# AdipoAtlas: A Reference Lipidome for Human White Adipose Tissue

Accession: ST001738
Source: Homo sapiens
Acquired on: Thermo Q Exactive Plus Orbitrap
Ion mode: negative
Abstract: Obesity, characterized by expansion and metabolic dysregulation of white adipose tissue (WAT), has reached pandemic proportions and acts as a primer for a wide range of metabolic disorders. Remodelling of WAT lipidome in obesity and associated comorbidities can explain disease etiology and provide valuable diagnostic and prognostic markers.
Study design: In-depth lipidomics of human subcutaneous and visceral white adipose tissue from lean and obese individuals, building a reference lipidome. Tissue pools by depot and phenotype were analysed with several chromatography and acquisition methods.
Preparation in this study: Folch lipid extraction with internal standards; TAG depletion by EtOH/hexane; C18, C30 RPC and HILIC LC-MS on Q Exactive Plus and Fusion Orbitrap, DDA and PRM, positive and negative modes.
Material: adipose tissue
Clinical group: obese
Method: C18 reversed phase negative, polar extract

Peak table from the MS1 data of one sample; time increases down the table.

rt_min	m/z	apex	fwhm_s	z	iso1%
24.43	918.806	3.7e4	16	-	-
24.44	134.865	1.0e6	17	-	-
24.44	702.878	6.0e4	19	-	-
24.44	725.876	4.0e4	19	-	-
24.45	500.853	8.7e4	21	-	-
24.45	526.855	5.5e4	22	-	-
24.46	511.885	3.9e4	22	-	-
24.48	537.900	9.0e4	20	-	-
24.50	134.865	1.0e6	12	-	-
24.50	263.877	7.3e4	19	-	-
24.50	598.854	4.6e4	18	-	-
24.51	588.898	9.8e5	23	-	-
24.51	510.881	4.0e5	24	-	-
24.51	578.869	3.2e5	22	1	11
24.51	634.890	9.6e4	22	-	-
24.51	672.859	9.5e4	21	-	-
24.51	740.846	7.1e4	20	-	-
24.51	594.854	5.3e4	24	-	-
24.51	323.909	4.3e4	24	-	-
24.51	564.936	3.7e4	21	-	-
24.52	444.891	1.6e5	26	-	-
24.52	566.903	1.4e5	23	-	-
24.52	512.878	1.3e5	24	-	-
24.52	718.855	1.1e5	21	-	-
24.52	572.851	8.4e4	22	-	-
24.52	138.019	7.9e4	537	-	-
24.52	502.850	5.5e4	21	-	-
24.52	570.837	3.9e4	21	-	-
24.53	568.840	7.5e4	21	-	-
24.53	636.828	5.3e4	18	-	-
24.53	556.874	4.1e4	20	-	-
24.53	181.976	4.0e4	4	-	-
24.54	656.885	4.5e5	22	-	-
24.54	646.856	2.1e5	21	-	-
24.54	604.872	1.4e5	22	-	-
24.54	714.844	1.3e5	20	1	23
24.54	589.901	1.2e5	22	-	-
24.54	469.913	9.5e4	23	-	-
24.54	782.831	8.6e4	19	-	-
24.54	216.937	5.9e4	40	-	-
24.54	605.888	5.3e4	20	-	-
24.54	708.826	4.5e4	21	-	-
24.54	704.815	4.5e4	17	-	-
24.54	530.867	4.1e4	25	-	-
24.54	662.830	4.1e4	18	-	-
24.54	506.861	3.7e4	26	-	-
24.55	580.866	1.1e5	20	-	-
24.55	420.900	4.3e4	23	-	-
24.55	134.865	1.0e6	19	-	-
24.55	496.949	4.3e4	25	-	-
24.59	160.976	2.0e5	7	-	-
24.61	181.976	3.9e4	2	-	-
24.65	160.976	2.0e5	2	-	-
24.67	160.976	2.3e5	7	-	-
24.67	205.014	7.6e4	3	-	-
24.67	159.066	4.8e4	117	-	-
24.73	205.014	8.3e4	6	-	-
24.73	181.976	4.7e4	6	-	-
24.74	157.012	1.8e5	398	1	7
24.74	105.017	1.2e5	76	-	-
24.74	204.017	6.9e4	19	-	-
24.77	104.021	6.4e4	23	-	-
24.78	181.976	4.0e4	5	-	-
24.79	133.012	5.5e4	27	-	-
24.81	160.976	2.2e5	5	-	-
24.83	113.989	2.2e5	365	-	-
24.89	134.865	8.7e5	7	-	-
24.91	181.976	4.5e4	7	-	-
24.94	181.976	3.9e4	4	-	-
24.98	134.865	1.0e6	6	-	-
25.02	537.900	9.0e4	157	-	-
25.02	250.965	6.9e4	339	-	-
25.02	116.921	5.3e4	86	-	-
25.06	112.988	7.4e4	18	-	-
25.06	181.976	4.6e4	9	-	-
25.06	312.875	3.9e4	18	-	-
25.06	134.865	1.1e6	7	-	-
25.10	317.951	2.1e5	347	-	-
25.11	648.853	8.1e4	158	-	-
25.12	160.976	2.0e5	11	-	-
25.13	646.856	2.6e5	158	-	-
25.15	134.865	1.1e6	14	-	-
25.15	104.954	2.2e5	353	-	-
25.18	160.976	2.0e5	4	-	-
25.19	364.878	8.4e4	159	-	-
25.20	782.831	1.0e5	157	-	-
25.21	181.976	4.3e4	3	-	-
25.25	134.865	1.1e6	9	-	-
25.25	500.853	9.6e4	158	-	-
25.26	160.976	2.4e5	6	-	-
25.29	181.976	4.5e4	8	-	-
25.32	134.865	1.1e6	9	-	-
25.33	160.976	2.2e5	2	-	-
25.38	564.936	4.0e4	39	-	-
25.40	160.976	2.1e5	6	-	-
25.41	112.983	5.7e4	6	-	-
25.43	673.875	3.8e4	154	-	-
25.50	160.976	2.2e5	5	-	-
25.51	299.919	6.2e4	327	-	-
25.54	181.976	5.5e4	11	-	-
25.57	181.976	3.8e4	2	-	-
25.64	716.840	5.1e4	29	-	-
25.65	662.830	5.2e4	32	-	-
25.66	391.897	3.8e4	117	-	-
25.68	442.894	5.2e5	161	1	9
25.71	323.909	4.8e4	158	-	-
25.73	160.976	2.2e5	4	-	-
25.74	376.904	1.9e5	162	-	-
25.74	181.976	4.7e4	18	-	-
25.80	160.976	2.1e5	4	-	-
25.80	526.855	7.3e4	158	-	-
25.81	510.881	4.8e5	159	-	-
25.81	249.964	1.7e5	351	-	-
25.81	512.878	1.6e5	159	1	10
25.81	216.937	7.4e4	68	-	-
25.82	333.938	1.5e5	160	-	-
25.82	286.922	3.8e4	109	-	-
25.83	186.982	6.0e4	281	-	-
25.83	590.902	5.0e4	159	-	-
25.85	375.910	4.2e4	109	-	-
25.86	725.876	4.7e4	36	-	-
25.87	469.913	1.0e5	159	-	-
25.87	360.974	6.8e4	195	-	-
25.87	772.802	3.7e4	73	-	-
25.89	134.865	1.2e6	33	-	-
25.91	102.957	5.9e5	360	-	-
25.91	420.900	5.6e4	161	-	-
25.91	434.862	5.3e4	157	-	-
25.91	181.976	4.0e4	3	-	-
25.92	386.939	6.2e4	170	-	-
25.93	527.871	3.7e4	37	-	-
25.99	454.927	6.9e4	163	-	-
25.99	112.988	6.8e4	18	-	-
26.01	160.976	2.3e5	8	-	-
26.02	240.929	2.1e5	351	-	-
26.02	101.934	3.7e4	86	-	-
26.04	374.906	5.1e5	162	-	-
26.05	160.976	2.1e5	5	-	-
26.05	298.887	8.7e4	161	-	-
26.07	444.891	1.7e5	162	1	9
26.08	638.824	5.1e4	56	-	-
26.08	134.865	1.2e6	12	-	-
26.09	459.884	4.1e4	72	-	-
26.11	228.903	7.9e4	161	-	-
26.14	172.941	5.0e4	161	-	-
26.14	181.976	5.0e4	12	-	-
26.14	567.905	4.4e4	102	-	-
26.15	160.976	2.2e5	4	-	-
26.15	385.939	1.7e5	346	-	-
26.20	570.837	6.2e4	114	-	-
26.20	181.976	4.6e4	8	-	-
26.21	134.865	1.2e6	11	-	-
26.21	578.869	3.8e5	159	-	-
26.21	170.944	1.4e5	349	-	-
26.21	197.963	1.0e5	162	-	-
26.22	113.024	3.7e4	19	-	-
26.23	160.976	2.2e5	5	-	-
26.25	714.844	1.6e5	158	-	-
26.28	458.868	6.1e4	159	-	-
26.29	205.014	4.6e4	38	-	-
26.31	496.949	4.9e4	79	-	-
26.37	160.976	2.3e5	4	-	-
26.41	308.916	2.6e5	163	-	-
26.42	160.976	2.3e5	2	-	-
26.43	134.865	1.2e6	9	-	-
26.50	238.932	6.4e5	355	-	-
26.51	129.976	3.9e5	355	-	-
26.53	160.976	2.3e5	4	-	-
26.53	366.875	5.8e4	159	-	-
26.53	502.850	7.2e4	158	-	-
26.53	850.818	7.2e4	157	-	-
26.54	568.840	9.2e4	156	-	-
26.54	432.865	8.7e4	159	-	-
26.56	160.976	2.1e5	3	-	-
26.60	160.976	2.2e5	2	-	-
26.62	579.872	4.4e4	109	-	-
26.65	401.925	1.2e5	157	-	-
26.66	580.866	1.3e5	158	-	-
26.66	181.976	4.9e4	33	-	-
26.66	787.845	4.4e4	7	-	-
26.68	265.875	6.3e4	127	-	-
26.72	511.885	4.8e4	121	-	-
26.72	112.988	7.2e4	13	-	-
26.75	704.815	5.4e4	56	-	-
26.75	226.963	3.9e4	8	-	-
26.76	438.874	5.2e4	104	-	-
26.77	160.976	2.3e5	9	-	-
26.77	155.874	1.1e5	163	-	-
26.78	265.951	9.4e4	162	-	-
26.79	160.976	2.2e5	10	-	-
26.80	307.922	4.6e4	153	-	-
26.80	469.873	4.5e4	135	-	-
26.84	112.983	6.0e4	6	-	-
26.84	230.900	5.7e4	124	-	-
26.85	115.921	3.1e5	22	-	-
26.88	436.877	1.4e5	124	-	-
26.88	594.843	7.2e4	158	-	-
26.91	306.919	8.0e5	200	-	-
26.91	624.861	4.1e4	32	-	-
26.93	296.890	1.3e5	161	-	-
26.94	572.852	1.4e5	123	-	-
26.95	292.987	6.5e4	161	-	-
26.96	160.976	2.3e5	9	-	-
26.99	390.881	4.7e4	53	-	-
27.02	531.883	3.8e4	82	-	-
27.05	288.900	4.5e4	48	-	-
27.07	205.014	4.7e4	30	-	-
27.08	112.988	7.5e4	15	-	-
27.10	506.861	6.6e4	107	-	-
27.12	160.976	2.2e5	3	-	-
27.13	146.966	1.0e5	122	-	-
27.13	181.976	4.8e4	13	-	-
27.16	263.877	1.1e5	153	-	-
27.19	318.952	8.3e4	330	-	-
27.26	181.976	4.7e4	5	-	-
27.28	139.007	3.2e5	559	-	-
27.28	368.889	1.7e5	151	-	-
27.28	605.888	7.0e4	156	-	-
27.28	537.860	3.8e4	114	-	-
27.30	159.976	6.7e4	159	-	-
27.32	379.931	4.2e4	43	-	-
27.33	428.961	5.3e4	108	-	-
27.34	335.896	4.9e4	88	-	-
27.36	160.976	2.5e5	14	-	-
27.37	504.864	1.7e5	117	-	-
27.38	115.921	3.1e5	24	-	-
27.38	112.988	6.6e4	5	-	-
27.40	160.976	2.3e5	3	-	-
27.40	642.836	4.2e4	32	-	-
27.41	636.828	7.2e4	157	-	-
27.41	574.849	6.3e4	64	-	-
27.41	121.913	3.7e4	109	-	-
27.43	160.976	2.7e5	2	-	-
27.43	205.014	4.5e4	5	-	-
27.44	134.866	6.5e5	14	-	-
27.44	656.885	5.8e5	159	1	13
27.44	724.873	3.4e5	158	-	-
27.44	792.860	2.0e5	158	1	16
27.44	860.847	1.2e5	156	-	-
27.44	114.990	9.6e4	355	-	-
27.44	708.826	7.5e4	82	-	-
27.44	928.835	6.6e4	10	-	-
27.44	996.822	4.1e4	7	-	-
27.44	382.911	4.0e4	9	-	-
27.45	588.898	1.2e6	160	1	11
27.45	650.868	4.3e5	69	-	-
27.45	566.903	2.4e5	21	-	-
27.45	640.839	1.1e5	122	-	-
27.45	854.830	1.1e5	9	1	22
27.45	404.882	5.9e4	22	-	-
27.45	662.842	5.7e4	17	-	-
27.45	556.874	5.6e4	22	-	-
27.45	990.805	4.5e4	8	-	-
27.46	180.973	1.2e6	396	1	4
27.46	468.896	2.4e5	164	1	8
27.46	776.814	5.6e4	59	-	-
27.46	488.887	5.6e4	96	-	-
27.46	844.802	5.3e4	10	-	-
27.46	918.806	4.4e4	8	-	-
27.47	604.872	1.9e5	160	1	11
27.47	333.898	1.0e5	184	-	-
27.47	401.885	7.9e4	119	-	-
27.47	740.846	7.5e4	7	-	-
27.48	514.893	1.1e6	94	-	-
27.48	582.881	7.6e5	70	1	12
27.48	718.856	2.7e5	31	1	20
27.48	536.884	2.4e5	161	-	-
27.48	786.843	1.8e5	11	-	-
27.48	634.891	1.6e5	17	-	-
27.48	400.909	1.5e5	165	-	-
27.48	332.922	1.3e5	341	-	-
27.48	672.859	1.2e5	10	-	-
27.48	666.842	1.0e5	6	-	-
27.48	594.854	9.4e4	9	-	-
27.48	702.878	8.6e4	11	-	-
27.48	922.818	6.7e4	10	-	-
27.48	264.934	6.5e4	253	-	-
27.48	651.871	6.5e4	20	-	-
27.48	174.952	5.8e4	11	-	-
27.48	808.834	5.2e4	6	-	-
27.48	770.866	5.1e4	8	-	-
27.48	798.817	5.0e4	4	-	-
27.48	174.960	4.8e4	4	-	-
27.48	876.821	4.3e4	6	-	-
27.48	928.775	3.8e4	6	-	-
27.48	430.928	3.6e5	156	1	14
27.48	498.916	2.6e5	159	1	17
27.48	390.892	1.5e5	22	-	-
27.48	352.912	1.4e5	159	-	-
27.48	458.879	1.2e5	73	-	-
27.48	526.867	1.2e5	8	-	-
27.48	734.830	9.4e4	5	-	-
27.48	128.959	6.8e4	13	-	-
27.48	802.817	5.8e4	5	-	-
27.48	730.830	5.1e4	4	-	-
27.48	764.848	4.3e4	5	-	-
27.48	356.888	4.0e4	46	-	-
27.48	406.880	3.9e4	25	-	-
27.49	130.984	2.6e5	9	1	18
27.49	322.904	2.1e5	8	-	-
27.49	227.967	2.1e5	6	1	19
27.49	164.947	1.0e5	5	-	-
27.49	402.885	9.9e4	50	1	42
27.49	396.891	6.6e4	7	-	-
27.49	792.800	5.8e4	4	-	-
27.49	860.788	4.1e4	4	-	-
27.49	395.908	4.0e4	67	-	-
27.50	294.953	1.1e6	6	1	10
27.50	446.906	1.0e6	73	1	8
27.50	159.979	4.4e5	8	1	14
27.50	114.989	3.5e5	5	1	16
27.50	138.860	3.2e5	7	-	-
27.50	254.917	2.6e5	8	-	-
27.50	186.929	2.3e5	9	-	-
27.50	530.867	1.7e5	6	-	-
27.50	628.874	1.5e5	4	1	20
27.50	598.855	1.3e5	6	-	-
27.50	462.880	1.2e5	5	-	-
27.50	696.861	9.5e4	3	-	-
27.50	515.897	9.2e4	12	1	44
27.50	148.950	8.1e4	10	-	-
27.50	656.825	7.9e4	4	-	-
27.50	284.925	7.6e4	123	-	-
27.50	724.813	7.5e4	3	-	-
27.50	354.909	7.4e4	8	-	-
27.50	363.774	6.0e4	4	-	-
27.50	361.776	5.6e4	5	-	-
27.50	218.934	5.4e4	10	-	-
27.50	848.813	5.0e4	6	-	-
27.50	476.921	4.6e4	3	-	-
27.50	826.819	4.3e4	3	-	-
27.50	365.771	3.7e4	6	-	-
27.50	334.897	3.7e4	17	-	-
27.51	712.838	2.0e5	4	-	-
27.51	560.886	1.9e5	4	1	21
27.51	452.862	1.5e5	3	-	-
27.51	520.849	1.2e5	4	-	-
27.51	588.837	1.1e5	5	-	-
27.51	394.892	1.1e5	5	-	-
27.51	216.937	1.0e5	85	-	-
27.51	174.952	9.8e4	4	-	-
27.51	718.795	8.8e4	3	-	-
27.51	370.887	8.4e4	67	-	-
27.51	408.934	8.3e4	3	-	-
27.51	780.826	8.2e4	6	-	-
27.51	786.783	6.5e4	2	-	-
27.51	728.813	5.5e4	3	-	-
27.51	368.897	4.7e4	3	-	-
27.51	175.969	4.7e4	6	-	-
27.51	243.956	4.6e4	6	-	-
27.51	164.929	4.5e4	4	-	-
27.51	854.770	4.5e4	3	-	-
27.51	302.899	4.3e4	63	-	-
27.51	566.843	4.1e4	2	-	-
27.51	634.822	4.0e4	10	-	-
27.52	576.864	6.7e5	3	1	9
27.52	136.862	4.7e5	10	-	-
27.52	644.851	3.8e5	3	1	10
27.52	424.911	3.5e5	4	1	17
27.52	492.899	2.6e5	4	1	22
27.52	316.887	2.2e5	6	-	-
27.52	384.875	1.9e5	4	-	-
27.52	300.902	1.2e5	106	-	-
27.52	774.809	1.2e5	3	-	-
27.52	650.808	1.0e5	3	-	-
27.52	690.844	7.8e4	3	-	-
27.52	498.847	7.7e4	4	-	-
27.52	842.796	7.5e4	2	-	-
27.52	566.834	7.0e4	3	-	-
27.52	246.936	5.9e4	8	-	-
27.52	758.831	5.9e4	4	-	-
27.52	660.825	5.9e4	4	-	-
27.52	498.855	4.7e4	3	-	-
27.52	259.934	4.6e4	5	-	-
27.52	486.846	4.4e4	7	-	-
27.52	239.949	4.3e4	4	-	-
27.52	180.862	4.2e4	8	-	-
27.53	508.876	1.1e6	4	1	9
27.53	236.759	8.4e5	5	-	-
27.53	272.959	4.3e5	4	1	20
27.53	356.924	4.0e5	5	1	13
27.53	554.869	2.9e5	4	1	17
27.53	706.822	2.7e5	4	1	15
27.53	164.842	2.0e5	2	-	-
27.53	514.833	1.9e5	4	-	-
27.53	582.820	1.7e5	3	-	-
27.53	622.857	1.7e5	4	1	28
27.53	238.757	1.6e5	5	-	-
27.53	592.838	1.3e5	3	-	-
27.53	524.850	1.3e5	3	-	-
27.53	712.778	1.2e5	3	-	-
27.53	722.796	7.9e4	3	-	-
27.53	780.766	6.5e4	3	-	-
27.53	752.814	6.5e4	3	-	-
27.53	978.710	5.2e4	2	-	-
27.53	430.868	5.1e4	6	-	-
27.53	910.723	5.0e4	3	-	-
27.53	904.766	5.0e4	3	-	-
27.53	326.905	4.3e4	5	-	-
27.53	289.949	4.1e4	2	-	-
